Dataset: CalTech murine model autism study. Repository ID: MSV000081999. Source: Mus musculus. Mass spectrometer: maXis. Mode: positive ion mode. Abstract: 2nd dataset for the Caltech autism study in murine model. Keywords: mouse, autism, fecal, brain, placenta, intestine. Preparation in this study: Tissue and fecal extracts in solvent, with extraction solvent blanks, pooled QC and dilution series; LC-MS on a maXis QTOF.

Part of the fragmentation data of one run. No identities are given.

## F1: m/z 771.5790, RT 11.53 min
146.980;5% 184.072;100% 185.077;5% 363.975;2% 478.328;5% 479.320;2% 627.538;4% 629.544;19% 630.562;3% 756.563;3% 760.585;4% 761.567;3% 768.579;8% 769.581;5%

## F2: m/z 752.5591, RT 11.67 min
146.980;38% 184.072;23% 294.313;8% 361.272;56% 362.277;16% 392.291;37% 393.294;9% 484.284;7% 551.501;12% 573.484;16% 611.543;20% 612.542;9% 697.478;22% 752.562;100%

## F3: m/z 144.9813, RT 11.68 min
85.039;27% 113.944;5% 117.976;7% 121.965;100% 123.967;9% 127.975;13% 131.958;40% 133.987;6% 144.982;68%

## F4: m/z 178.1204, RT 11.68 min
125.960;12% 126.063;8% 135.925;9% 149.074;9% 178.119;100%

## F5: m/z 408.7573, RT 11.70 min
125.000;100% 148.085;29% 163.987;33% 184.073;49% 186.045;34% 200.996;36% 276.010;34% 277.133;33% 313.168;31% 332.038;34% 340.187;45% 357.227;30% 358.201;57% 367.183;30%

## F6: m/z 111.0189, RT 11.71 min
78.998;26% 88.003;100% 88.999;5% 91.009;9% 97.008;22% 98.003;13% 100.011;33% 106.013;15% 107.012;8% 109.017;7%

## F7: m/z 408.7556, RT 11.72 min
86.094;47% 137.131;45% 167.033;64% 181.026;70% 184.071;77% 189.002;66% 205.012;47% 213.015;37% 227.036;42% 315.136;74% 331.166;42% 339.176;51% 354.196;41% 357.201;100%

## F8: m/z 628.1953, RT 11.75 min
207.031;22% 223.063;45% 225.041;30% 267.000;26% 281.051;53% 285.007;15% 297.081;26% 299.060;50% 355.068;75% 357.068;25% 371.099;100% 372.104;23% 373.099;19% 445.118;31%

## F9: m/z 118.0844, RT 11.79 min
76.932;7% 94.943;4% 106.942;4% 118.085;100%

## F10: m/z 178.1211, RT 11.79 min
91.051;6% 119.048;14% 120.048;11% 134.933;6% 136.056;10% 152.091;6% 178.124;100%

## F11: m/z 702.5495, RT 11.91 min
124.998;4% 184.072;100% 185.075;6% 313.272;4% 339.289;11% 340.292;2% 364.262;5% 561.523;5% 702.554;23%

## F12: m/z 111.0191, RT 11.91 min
78.996;19% 79.995;10% 83.995;8% 88.002;100% 89.001;7% 97.007;49% 97.999;12% 100.013;15% 106.017;9% 109.016;8%

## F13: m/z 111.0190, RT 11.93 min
78.999;14% 83.996;22% 88.004;100% 91.007;10% 97.007;73% 100.014;42% 106.013;19% 109.019;12%

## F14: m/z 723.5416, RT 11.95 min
87.041;11% 124.994;8% 184.073;80% 185.079;17% 186.076;9% 540.472;48% 541.476;23% 664.390;7% 664.471;48% 665.476;16% 681.480;17% 720.570;21% 721.577;16% 723.547;100%

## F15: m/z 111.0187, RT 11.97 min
78.997;44% 88.004;100% 97.009;60% 98.005;21% 100.012;27% 104.065;7% 106.014;33% 108.011;12% 109.020;8%

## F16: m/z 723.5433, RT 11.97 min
145.997;10% 146.983;12% 184.071;73% 185.076;11% 339.289;13% 390.279;10% 540.484;35% 541.477;14% 664.467;26% 665.470;20% 681.499;10% 720.581;33% 721.594;11% 723.543;100%

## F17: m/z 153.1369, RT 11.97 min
81.045;12% 153.138;100%

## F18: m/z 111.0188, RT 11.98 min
78.996;41% 79.994;16% 83.990;25% 88.003;70% 89.000;40% 91.010;22% 93.003;28% 97.009;100% 100.012;78% 106.014;42% 111.016;20%

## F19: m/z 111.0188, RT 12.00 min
78.998;29% 79.994;10% 87.991;11% 88.004;20% 89.003;36% 97.008;100% 97.997;11% 99.887;6% 100.011;30% 101.003;10% 106.012;29% 108.967;5% 109.019;6% 111.019;10%

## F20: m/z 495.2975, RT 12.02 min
102.087;3% 141.117;3% 166.063;4% 195.102;3% 239.090;3% 241.092;3% 337.355;4% 362.140;4% 369.892;3% 449.076;3% 492.543;7% 493.309;6% 493.550;4% 495.296;100%

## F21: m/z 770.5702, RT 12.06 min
95.083;9% 146.973;8% 184.071;100% 267.266;9% 332.306;6% 363.287;8% 629.548;80% 630.553;44% 631.552;14% 760.564;7% 766.547;9% 767.542;7% 768.591;26% 770.570;75%

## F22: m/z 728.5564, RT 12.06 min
124.998;7% 184.072;100% 339.288;58% 340.298;11% 390.277;25% 587.534;12% 588.550;7% 592.563;9% 684.237;8% 685.229;27% 685.428;11% 686.230;13% 725.518;9% 728.560;51%

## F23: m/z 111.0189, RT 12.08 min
78.999;84% 82.064;10% 83.994;27% 88.003;44% 97.009;100% 98.004;13% 99.980;10% 100.011;16% 109.016;15%

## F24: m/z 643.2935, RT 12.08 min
203.089;6% 283.266;5% 385.669;6% 390.238;6% 391.323;5% 399.302;5% 635.477;7% 640.550;12% 640.899;5% 641.334;7% 641.397;5% 641.456;5% 641.539;6% 643.287;100%

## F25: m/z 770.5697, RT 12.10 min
125.000;12% 146.981;7% 184.071;60% 341.305;9% 342.307;7% 628.517;6% 629.431;6% 629.549;100% 630.559;46% 631.559;17% 632.565;9% 767.537;10% 768.562;26% 770.573;57%

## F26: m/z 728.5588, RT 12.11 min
124.997;6% 135.116;9% 184.071;97% 248.245;7% 292.303;8% 339.289;100% 340.294;24% 390.279;21% 587.546;21% 588.547;11% 591.538;15% 685.440;8% 725.515;10% 728.560;67%

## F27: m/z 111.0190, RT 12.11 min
78.999;61% 83.997;15% 88.003;100% 97.009;29% 100.013;33% 101.006;15% 103.023;11% 106.015;24% 109.018;13%

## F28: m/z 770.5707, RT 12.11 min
95.084;6% 146.982;6% 184.071;83% 185.071;11% 310.311;9% 363.286;6% 627.523;13% 629.551;99% 630.554;57% 631.562;7% 709.507;10% 710.520;7% 768.583;25% 770.576;100%

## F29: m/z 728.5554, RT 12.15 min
184.072;100% 282.280;13% 300.285;8% 339.290;99% 340.290;23% 390.279;13% 462.292;11% 587.539;25% 591.524;12% 685.436;17% 686.436;14% 725.536;8% 726.528;9% 728.561;71%

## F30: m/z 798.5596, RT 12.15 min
86.094;8% 146.982;8% 184.071;100% 504.351;14% 505.355;10% 615.493;21% 616.502;10% 654.555;9% 739.496;9% 740.487;8% 783.564;10% 794.602;8% 796.608;23% 798.568;63%

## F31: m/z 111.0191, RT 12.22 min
78.999;37% 84.993;12% 88.003;100% 97.009;97% 98.012;9% 100.011;20% 106.015;32% 107.010;12% 109.017;30%

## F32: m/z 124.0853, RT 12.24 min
123.056;2% 123.089;15% 124.037;17% 124.085;100% 124.151;1%

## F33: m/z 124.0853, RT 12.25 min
101.948;1% 124.085;100%

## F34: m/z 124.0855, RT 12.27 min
122.021;1% 124.085;100%

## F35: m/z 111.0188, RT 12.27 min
78.998;97% 83.995;25% 88.003;93% 89.004;34% 91.004;24% 93.997;11% 97.007;100% 98.002;27% 100.011;78% 106.017;44% 109.013;32% 111.020;64%

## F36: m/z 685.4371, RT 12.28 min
81.028;2% 87.043;6% 124.997;2% 167.016;2% 184.072;62% 185.074;5% 190.906;3% 203.124;6% 293.143;3% 491.365;2% 545.458;3% 609.394;3% 632.423;2% 685.434;100%

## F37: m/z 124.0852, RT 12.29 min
80.048;1% 83.060;1% 115.963;1% 116.966;1% 124.085;100%

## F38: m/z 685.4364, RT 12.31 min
124.996;3% 145.074;2% 184.071;39% 199.092;2% 200.110;2% 224.241;2% 264.274;1% 327.076;2% 440.205;2% 552.327;2% 613.912;2% 634.182;1% 642.655;2% 685.436;100%

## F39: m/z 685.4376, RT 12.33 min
125.000;1% 177.109;1% 184.033;1% 184.072;37% 198.126;2% 371.073;1% 440.214;2% 496.269;2% 496.343;2% 497.186;2% 502.829;2% 627.669;1% 647.404;1% 685.437;100%

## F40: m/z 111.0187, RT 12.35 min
78.997;42% 88.003;100% 89.002;23% 97.019;32% 100.008;19% 109.015;41%

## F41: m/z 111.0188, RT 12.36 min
78.999;35% 88.004;100% 89.000;29% 97.009;73% 100.011;15% 106.012;30% 109.015;46%

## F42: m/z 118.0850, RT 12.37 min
76.932;4% 118.085;100%

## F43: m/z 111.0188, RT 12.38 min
78.999;40% 79.995;27% 88.003;100% 88.999;39% 97.009;97% 97.999;25% 100.012;20% 109.015;20%

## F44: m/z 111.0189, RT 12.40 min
78.997;33% 83.997;15% 88.003;100% 97.009;32% 97.999;12% 100.010;26% 107.007;11%

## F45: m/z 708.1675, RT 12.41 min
184.071;33% 357.060;25% 373.092;17% 495.265;28% 496.275;16% 551.330;24% 552.339;16% 563.541;53% 564.547;45% 608.395;19% 663.453;34% 704.563;17% 705.563;17% 708.171;100%

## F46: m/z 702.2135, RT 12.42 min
184.073;100% 223.061;36% 225.042;19% 297.080;17% 299.062;18% 355.066;33% 357.070;18% 371.095;55% 372.096;17% 445.116;23% 446.116;15% 561.523;17% 563.543;54% 564.535;17%

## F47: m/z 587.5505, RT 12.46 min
147.097;1% 167.137;1% 167.994;2% 184.040;1% 198.995;1% 263.155;1% 446.982;1% 451.263;1% 465.347;1% 530.392;1% 580.877;1% 585.436;1% 585.624;1% 587.550;100%

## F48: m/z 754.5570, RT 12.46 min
86.097;2% 124.998;3% 146.979;3% 184.072;100% 185.075;2% 613.557;7% 614.557;5% 751.526;2%

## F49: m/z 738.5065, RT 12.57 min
124.997;6% 184.072;100% 185.076;11% 280.264;5% 311.257;23% 312.260;8% 330.276;7% 597.488;89% 598.490;38% 599.494;5% 734.579;9% 735.573;33% 736.572;8% 738.509;65%

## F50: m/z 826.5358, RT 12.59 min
86.093;12% 146.981;30% 173.129;6% 184.070;46% 643.471;49% 644.472;27% 765.500;8% 767.468;28% 768.476;18% 823.548;6% 823.634;9% 824.068;6% 824.559;8% 826.539;100%

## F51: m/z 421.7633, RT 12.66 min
86.097;25% 153.974;18% 163.016;24% 170.992;19% 174.965;16% 174.992;16% 176.983;17% 184.071;23% 185.012;21% 185.077;16% 203.004;21% 221.044;18% 337.162;100% 419.276;18%

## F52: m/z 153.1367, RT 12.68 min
135.923;7% 136.085;17% 153.139;100%

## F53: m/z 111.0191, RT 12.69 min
79.000;11% 83.059;11% 83.997;11% 88.002;100% 89.000;25% 97.007;43% 97.998;30% 99.018;10% 100.012;21% 106.014;33% 109.018;59%

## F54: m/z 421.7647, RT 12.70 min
131.083;30% 163.019;27% 170.018;29% 189.000;34% 203.021;25% 212.026;31% 224.236;25% 225.040;25% 334.159;36% 337.163;100% 338.177;47% 339.163;82% 419.277;32% 419.424;28%

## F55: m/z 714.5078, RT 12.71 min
81.067;4% 121.099;3% 135.117;5% 184.072;54% 237.215;9% 263.236;4% 264.266;8% 306.276;7% 573.488;100% 574.492;48% 575.506;8% 698.557;5% 711.553;4% 714.509;58%

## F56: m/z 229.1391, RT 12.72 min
108.045;7% 118.968;5% 142.993;16% 145.966;6% 146.958;6% 148.084;13% 181.970;6% 186.987;6% 211.130;10% 229.139;100%

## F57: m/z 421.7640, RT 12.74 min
86.095;100% 153.058;35% 163.016;43% 170.991;78% 172.990;47% 184.080;51% 189.009;35% 239.148;42% 252.973;34% 335.158;35% 337.141;53% 339.163;56% 391.766;34% 419.267;37%

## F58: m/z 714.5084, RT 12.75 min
95.084;11% 184.073;100% 218.054;6% 237.225;7% 264.266;8% 361.272;7% 536.485;6% 573.331;8% 573.486;83% 574.493;41% 575.486;16% 591.550;6% 711.484;7% 714.509;61%

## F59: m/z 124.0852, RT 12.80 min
96.038;1% 124.085;100%

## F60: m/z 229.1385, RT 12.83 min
119.970;6% 126.069;9% 128.050;10% 163.962;9% 185.102;10% 187.041;6% 187.949;9% 188.977;7% 189.121;7% 190.092;9% 214.119;5% 229.139;100%

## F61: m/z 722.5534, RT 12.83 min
86.094;2% 124.998;2% 146.980;2% 184.072;41% 185.048;1% 185.075;4% 521.461;3% 542.491;1% 543.438;4% 667.430;5% 719.488;2% 719.577;14% 720.573;7% 722.554;100%

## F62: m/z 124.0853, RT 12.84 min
78.033;1% 82.068;1% 124.085;100%

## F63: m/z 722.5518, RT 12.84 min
124.997;4% 146.978;5% 184.071;49% 185.074;5% 484.290;2% 521.456;2% 543.427;3% 557.533;2% 581.492;3% 667.432;7% 685.429;3% 719.573;12% 720.568;6% 722.555;100%

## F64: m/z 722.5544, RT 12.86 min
146.980;14% 184.071;58% 185.076;6% 521.461;5% 538.523;5% 539.520;10% 543.435;9% 556.537;4% 557.537;12% 578.534;7% 667.430;4% 719.575;13% 720.570;5% 722.552;100%

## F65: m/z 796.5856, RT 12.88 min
184.073;33% 358.302;6% 619.476;12% 652.526;7% 655.567;100% 656.565;42% 657.570;12% 740.557;7% 792.542;15% 793.484;12% 793.556;23% 794.573;15% 794.636;6% 796.589;73%

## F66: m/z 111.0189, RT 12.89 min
78.998;27% 88.003;100% 89.001;23% 97.009;79% 98.998;13% 100.012;14% 101.014;10% 108.863;6% 109.017;28%

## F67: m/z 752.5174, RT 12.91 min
86.094;7% 125.000;4% 146.980;44% 184.071;43% 439.221;4% 440.231;4% 547.474;15% 548.470;6% 569.455;34% 570.455;17% 613.546;5% 693.447;31% 694.453;9% 752.521;100%

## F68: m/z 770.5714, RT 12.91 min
87.041;9% 146.978;6% 184.072;27% 205.195;6% 332.298;6% 341.305;22% 627.547;7% 629.484;5% 629.549;100% 630.557;40% 631.549;7% 725.557;6% 768.553;17% 770.570;69%

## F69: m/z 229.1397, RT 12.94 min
119.967;6% 129.973;8% 141.995;15% 145.945;11% 172.072;5% 187.091;7% 187.989;3% 188.977;4% 189.111;6% 205.990;6% 229.139;100%

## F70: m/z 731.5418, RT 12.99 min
124.997;3% 184.072;100% 185.076;5% 728.558;3% 731.543;18%

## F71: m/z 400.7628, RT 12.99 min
124.999;15% 184.072;100% 185.065;14% 264.272;22% 293.149;12% 371.244;32% 371.746;12% 380.245;47% 380.750;35% 381.251;43% 389.256;72% 389.764;22% 390.255;48% 390.751;13%

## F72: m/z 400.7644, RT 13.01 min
124.997;12% 184.072;100% 192.029;12% 294.157;22% 371.241;36% 372.249;16% 372.742;12% 380.248;29% 380.756;14% 381.748;18% 389.258;91% 389.756;20% 390.253;38% 390.759;15%

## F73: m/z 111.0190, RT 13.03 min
79.001;18% 84.995;17% 88.002;100% 88.999;27% 97.006;46% 97.997;17% 106.011;29% 109.017;49%

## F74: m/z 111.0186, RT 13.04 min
78.998;52% 83.999;16% 88.003;100% 92.997;12% 97.009;76% 111.020;13%

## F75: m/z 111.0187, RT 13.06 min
78.999;79% 84.991;15% 88.004;72% 91.009;24% 97.008;100% 98.001;14% 98.997;22% 100.012;45% 101.850;32% 108.891;13% 111.020;24%

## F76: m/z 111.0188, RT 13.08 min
78.998;100% 88.003;37% 97.008;56% 98.008;21% 100.011;36% 104.014;16% 106.018;13% 109.016;30%

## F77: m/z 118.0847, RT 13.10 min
74.932;5% 104.939;8% 118.085;100%

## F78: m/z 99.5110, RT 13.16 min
74.934;30% 88.002;100% 89.003;19% 93.000;17% 97.009;99% 97.996;28%

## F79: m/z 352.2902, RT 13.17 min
86.096;4% 104.102;5% 184.036;5% 184.072;100% 185.076;11% 230.135;11% 255.122;5% 256.254;4% 264.266;84% 265.273;6% 278.134;5% 315.258;5% 343.284;29% 343.791;14%

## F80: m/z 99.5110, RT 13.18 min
78.995;28% 88.004;100% 92.946;23% 97.008;69% 97.998;23%

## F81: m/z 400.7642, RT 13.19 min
109.102;9% 125.000;17% 184.072;100% 264.273;11% 300.157;8% 371.241;22% 371.748;11% 372.241;14% 380.245;31% 380.753;11% 389.255;55% 389.754;37% 390.253;30% 390.756;16%

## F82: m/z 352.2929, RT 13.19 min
86.096;8% 96.077;9% 123.110;8% 124.997;29% 184.073;100% 185.074;12% 216.925;11% 230.141;9% 239.250;8% 264.267;85% 265.272;21% 343.285;42% 343.785;25% 344.271;6%

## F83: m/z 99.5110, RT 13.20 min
82.065;16% 88.005;73% 97.009;100% 98.008;43%

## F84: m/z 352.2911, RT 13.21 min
109.102;4% 124.995;4% 133.976;4% 184.071;100% 185.069;6% 256.263;4% 264.267;69% 265.271;12% 266.290;5% 301.233;5% 332.134;4% 343.279;10% 343.748;4% 343.787;20%

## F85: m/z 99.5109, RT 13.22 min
74.934;8% 79.000;22% 83.993;5% 88.003;100% 89.000;10% 90.000;8% 93.990;12% 97.009;61% 97.133;10% 98.001;13%

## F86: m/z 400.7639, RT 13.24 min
124.997;13% 184.071;94% 371.246;47% 371.753;15% 372.241;14% 378.752;24% 380.251;49% 380.753;22% 381.251;22% 387.757;13% 389.257;100% 389.757;55% 390.255;59% 390.756;17%

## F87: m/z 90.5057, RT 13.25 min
78.998;31% 83.996;7% 87.005;8% 88.004;100% 88.051;2% 89.004;13%

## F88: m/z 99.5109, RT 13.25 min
74.939;3% 78.998;13% 79.993;4% 83.998;9% 87.007;4% 87.981;5% 88.003;100% 89.003;11% 92.991;4% 93.007;5% 97.008;88% 97.055;5% 98.005;19%

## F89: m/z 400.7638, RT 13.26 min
124.999;8% 184.072;100% 371.246;30% 371.750;13% 372.243;15% 378.748;12% 380.250;35% 380.751;19% 381.250;18% 381.754;8% 389.256;84% 389.756;35% 390.253;43% 390.756;17%

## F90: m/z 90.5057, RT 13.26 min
78.998;38% 79.995;5% 82.997;3% 83.995;15% 84.985;2% 87.004;9% 88.003;100% 88.025;2% 89.002;10%

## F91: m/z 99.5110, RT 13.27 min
74.937;3% 78.999;55% 79.997;7% 83.995;10% 84.993;4% 86.940;3% 88.003;100% 88.085;4% 89.000;22% 92.998;12% 95.008;4% 97.009;97% 98.003;39%
